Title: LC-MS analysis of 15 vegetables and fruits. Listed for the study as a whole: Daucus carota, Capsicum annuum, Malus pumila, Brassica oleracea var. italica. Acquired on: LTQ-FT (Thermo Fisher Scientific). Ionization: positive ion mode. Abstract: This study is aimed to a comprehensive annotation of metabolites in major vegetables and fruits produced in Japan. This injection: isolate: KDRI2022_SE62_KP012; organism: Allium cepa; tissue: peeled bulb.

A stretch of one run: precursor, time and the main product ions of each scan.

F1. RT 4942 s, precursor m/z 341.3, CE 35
307.1 7
325.2 100

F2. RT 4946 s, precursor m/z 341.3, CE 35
307.3 6
325.3 100

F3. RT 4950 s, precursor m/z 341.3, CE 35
307.2 9
325.2 100

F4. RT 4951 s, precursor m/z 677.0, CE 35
219.2 14
295.2 17
309.2 14
333.2 22
335.3 26
432.5 18
462.4 22
535.4 14
578.1 15
591.2 21
603.2 15
641.2 18
645.3 19
658.3 100

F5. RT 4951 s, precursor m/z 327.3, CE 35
214.2 5
250.3 7
282.2 7
292.3 7
310.2 100

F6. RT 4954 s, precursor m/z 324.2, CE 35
268.1 100

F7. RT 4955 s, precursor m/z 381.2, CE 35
363.2 100

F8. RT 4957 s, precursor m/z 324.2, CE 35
268.1 100

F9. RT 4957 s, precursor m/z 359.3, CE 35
135.0 4
251.2 15
323.3 5
341.2 100

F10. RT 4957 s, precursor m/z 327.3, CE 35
250.2 6
282.2 8
286.7 5
292.2 4
300.0 4
310.2 100

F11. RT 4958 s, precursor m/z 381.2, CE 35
308.5 5
363.2 100
364.2 5

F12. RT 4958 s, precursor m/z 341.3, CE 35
248.2 5
324.2 100

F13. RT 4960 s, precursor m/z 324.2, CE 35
268.1 100

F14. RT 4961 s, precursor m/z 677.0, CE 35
232.9 21
367.3 30
447.3 38
468.7 31
499.3 23
511.5 22
519.6 21
531.1 22
559.4 24
617.1 26
627.5 45
641.9 29
658.9 100
659.6 38

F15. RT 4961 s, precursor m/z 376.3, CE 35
156.9 11
226.2 24
253.0 11
268.9 14
300.9 11
308.4 11
327.1 39
333.5 12
335.0 27
340.3 24
341.2 100
358.4 74
359.2 81
366.6 19

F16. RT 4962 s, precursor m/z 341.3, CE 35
121.0 4
324.2 100

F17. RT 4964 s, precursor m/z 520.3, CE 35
184.0 100
502.3 62

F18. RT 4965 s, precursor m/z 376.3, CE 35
197.0 10
198.2 9
226.0 45
254.3 8
265.0 9
300.9 9
319.1 12
327.1 38
328.1 13
331.6 9
341.2 48
358.1 100
359.1 64
367.0 9

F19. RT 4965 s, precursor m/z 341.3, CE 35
248.2 4
324.2 100

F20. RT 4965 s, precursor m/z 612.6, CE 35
283.2 69
305.4 38
321.2 35
450.2 32
508.3 68
526.5 42
527.8 37
549.2 34
567.7 52
576.0 44
577.2 58
583.3 35
594.6 100
595.6 88

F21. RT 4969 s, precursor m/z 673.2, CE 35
223.1 28
325.0 52
367.5 42
395.4 53
399.2 51
411.3 53
413.5 60
511.2 66
576.1 32
583.3 28
619.1 33
632.2 41
654.4 90
655.4 100

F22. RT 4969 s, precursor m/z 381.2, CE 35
308.4 4
323.2 6
363.2 100
364.2 8

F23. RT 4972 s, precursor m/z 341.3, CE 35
307.2 6
325.2 100

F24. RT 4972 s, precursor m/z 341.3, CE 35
293.1 5
324.2 100

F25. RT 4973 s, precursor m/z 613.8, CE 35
308.6 20
321.7 21
338.1 18
348.0 26
439.5 20
551.4 40
559.8 20
567.3 29
569.4 28
577.2 18
594.1 25
595.4 100
596.4 31
614.0 18

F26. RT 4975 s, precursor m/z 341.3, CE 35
307.2 9
325.2 100

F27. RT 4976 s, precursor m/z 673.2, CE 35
213.1 40
277.4 100
381.4 37
441.6 61
470.4 48
495.6 34
513.0 49
577.3 46
627.6 38
629.8 36
637.0 45
643.3 39
654.4 53
655.0 62

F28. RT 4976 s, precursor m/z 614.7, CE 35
268.4 35
292.9 40
309.2 30
323.2 41
337.0 30
515.7 67
535.6 62
556.2 47
557.4 45
563.3 27
569.1 42
578.4 100
596.2 98
597.4 56

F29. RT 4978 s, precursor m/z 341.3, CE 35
307.3 9
325.2 100

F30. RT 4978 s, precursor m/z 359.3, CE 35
247.2 7
251.1 11
323.2 5
341.1 100
342.3 5

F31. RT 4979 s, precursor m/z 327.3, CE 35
200.0 4
214.2 5
250.2 7
282.3 6
292.1 7
310.2 100
311.0 6

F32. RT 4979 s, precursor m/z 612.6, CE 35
195.3 37
285.1 47
305.4 75
337.3 45
386.3 41
393.2 34
395.1 31
432.2 29
530.5 49
541.2 30
576.4 61
594.1 100
594.8 32
604.1 43

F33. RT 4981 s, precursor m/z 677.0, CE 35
194.9 62
233.0 49
337.6 44
445.3 63
517.2 76
557.0 85
600.6 65
603.4 52
604.4 94
617.6 48
622.5 53
641.0 68
643.3 45
658.8 100

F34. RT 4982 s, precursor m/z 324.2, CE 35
268.1 100

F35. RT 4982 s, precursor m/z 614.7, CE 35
283.0 23
337.3 33
362.5 23
421.5 22
422.3 42
470.5 28
527.1 39
541.5 33
557.6 29
569.6 22
583.4 30
585.6 36
596.4 90
597.6 100

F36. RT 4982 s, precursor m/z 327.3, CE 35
214.1 5
250.2 6
282.3 8
286.9 4
300.3 5
310.2 100
311.1 5

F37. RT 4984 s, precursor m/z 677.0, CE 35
279.4 39
293.2 100
395.2 57
399.2 38
421.3 49
431.4 51
561.2 35
587.2 45
617.5 70
625.2 33
629.3 32
633.1 36
640.4 43
641.1 33

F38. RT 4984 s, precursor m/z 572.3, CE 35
290.1 6
340.3 23
368.2 24
425.4 100
443.2 61
554.1 7

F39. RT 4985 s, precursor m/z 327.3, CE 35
250.1 8
282.1 6
292.2 6
300.1 6
310.2 100

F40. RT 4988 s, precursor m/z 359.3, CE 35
251.2 23
265.3 8
323.3 9
341.2 100

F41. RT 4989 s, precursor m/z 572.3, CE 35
340.2 34
368.2 37
425.4 100
443.2 49
497.1 8
553.7 5

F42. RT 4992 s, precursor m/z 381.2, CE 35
335.3 5
336.6 6
345.3 6
363.2 100
364.2 5

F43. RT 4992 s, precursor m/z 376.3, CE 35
135.1 10
147.1 14
243.1 9
287.0 9
292.2 10
299.8 15
316.2 27
325.3 9
326.9 30
330.3 25
341.3 100
344.4 19
358.2 85
359.1 64

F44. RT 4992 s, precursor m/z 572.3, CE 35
340.4 18
368.1 33
425.2 100
442.1 4
443.2 43
554.3 9

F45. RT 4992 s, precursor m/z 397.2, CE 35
147.3 6
151.0 6
153.0 5
167.1 7
297.2 6
303.3 6
309.2 5
333.4 8
339.2 9
351.1 9
354.5 7
355.4 5
361.1 19
379.2 100

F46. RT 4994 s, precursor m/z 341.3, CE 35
248.1 5
293.2 4
323.6 13
324.3 100

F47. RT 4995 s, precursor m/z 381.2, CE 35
145.0 4
353.4 4
360.1 4
363.2 100
364.2 8
372.5 4

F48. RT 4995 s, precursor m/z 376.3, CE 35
135.1 11
137.0 16
154.8 11
216.9 18
252.0 11
286.0 11
327.3 43
331.1 12
334.5 16
340.4 28
341.3 89
348.2 14
358.2 100
359.2 33

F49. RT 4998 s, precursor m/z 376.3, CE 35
162.3 9
293.4 10
295.0 13
302.0 14
309.0 14
313.1 14
327.2 13
330.1 9
340.4 19
341.3 100
346.3 8
358.2 50
359.2 76
376.6 9

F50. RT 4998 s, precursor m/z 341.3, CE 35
248.3 5
293.2 4
306.3 5
323.4 8
324.2 100

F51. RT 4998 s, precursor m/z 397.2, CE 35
223.2 6
253.1 13
267.0 8
269.1 7
283.2 16
285.1 9
312.6 6
331.4 6
337.2 9
339.3 7
351.1 6
361.0 8
379.3 100
387.8 7

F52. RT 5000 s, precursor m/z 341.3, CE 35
135.0 4
247.2 6
323.2 100

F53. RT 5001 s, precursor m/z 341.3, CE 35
307.3 7
325.2 100

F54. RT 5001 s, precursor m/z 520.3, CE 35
184.0 29
185.0 9
502.9 10
503.5 100

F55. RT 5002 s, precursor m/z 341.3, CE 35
248.3 4
324.2 100

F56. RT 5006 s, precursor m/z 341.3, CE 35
307.2 7
325.2 100

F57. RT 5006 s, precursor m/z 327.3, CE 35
228.1 6
250.2 9
282.2 7
310.2 100

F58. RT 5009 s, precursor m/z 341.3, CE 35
307.2 7
325.2 100

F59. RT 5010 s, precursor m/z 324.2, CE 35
268.1 100

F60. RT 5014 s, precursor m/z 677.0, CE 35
211.4 24
221.2 31
233.2 26
353.1 30
561.3 32
578.6 24
602.8 32
605.5 28
613.2 31
617.3 39
619.5 60
655.5 27
657.9 64
659.0 100
